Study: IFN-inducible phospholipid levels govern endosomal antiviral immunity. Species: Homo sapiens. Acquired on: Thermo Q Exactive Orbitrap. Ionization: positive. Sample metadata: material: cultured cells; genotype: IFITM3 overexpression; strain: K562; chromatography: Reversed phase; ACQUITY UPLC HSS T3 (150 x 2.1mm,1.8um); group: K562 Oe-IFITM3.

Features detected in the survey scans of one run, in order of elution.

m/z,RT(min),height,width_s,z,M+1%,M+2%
799.6782,11.62,3.6e4,5,-,-,-
127.1179,11.62,2.1e4,14,-,-,-
182.1653,11.62,2.0e4,134,-,-,-
885.7729,11.62,1.9e4,4,-,-,-
200.1645,11.62,1.6e4,116,-,-,-
780.7793,11.62,1.5e4,5,-,-,-
216.1960,11.62,1.1e4,117,-,-,-
1226.9308,11.62,1.1e4,7,-,-,-
159.1573,11.62,8.6e3,9,-,-,-
170.1177,11.62,8.6e3,9,-,-,-
683.5999,11.64,9.7e4,4,-,-,-
224.2122,11.64,5.9e4,186,-,-,-
143.1261,11.64,3.8e4,199,-,-,-
851.7023,11.64,3.3e4,26,1,45,-
741.6520,11.64,3.3e4,3,-,-,-
705.5826,11.64,3.2e4,3,-,-,-
160.0969,11.64,3.1e4,168,-,-,-
249.1852,11.64,2.4e4,134,-,-,-
963.8274,11.64,1.0e4,24,-,-,-
167.0340,11.64,1.0e4,16,-,-,-
133.0761,11.64,7.7e3,7,-,-,-
913.7930,11.65,3.4e4,7,-,-,-
825.6937,11.65,3.0e4,4,1,66,-
654.6395,11.65,2.9e4,9,-,-,-
910.7846,11.65,2.6e4,7,1,55,-
878.7280,11.65,1.5e4,3,-,-,-
841.6662,11.65,1.4e4,4,-,-,-
252.2434,11.65,1.4e4,130,-,-,-
917.7646,11.65,1.3e4,28,-,-,-
974.8163,11.65,1.3e4,6,-,-,-
239.2483,11.65,1.2e4,83,-,-,-
370.2951,11.65,1.2e4,70,-,-,-
131.0817,11.65,1.2e4,93,-,-,-
923.7888,11.67,7.4e4,7,-,-,-
948.8011,11.67,6.9e4,7,1,71,-
133.0683,11.67,6.3e4,264,-,-,-
130.1229,11.67,5.3e4,259,-,-,-
160.1333,11.67,4.6e4,214,-,-,-
155.2081,11.67,2.3e4,64,-,-,-
787.6773,11.67,2.0e4,4,-,-,-
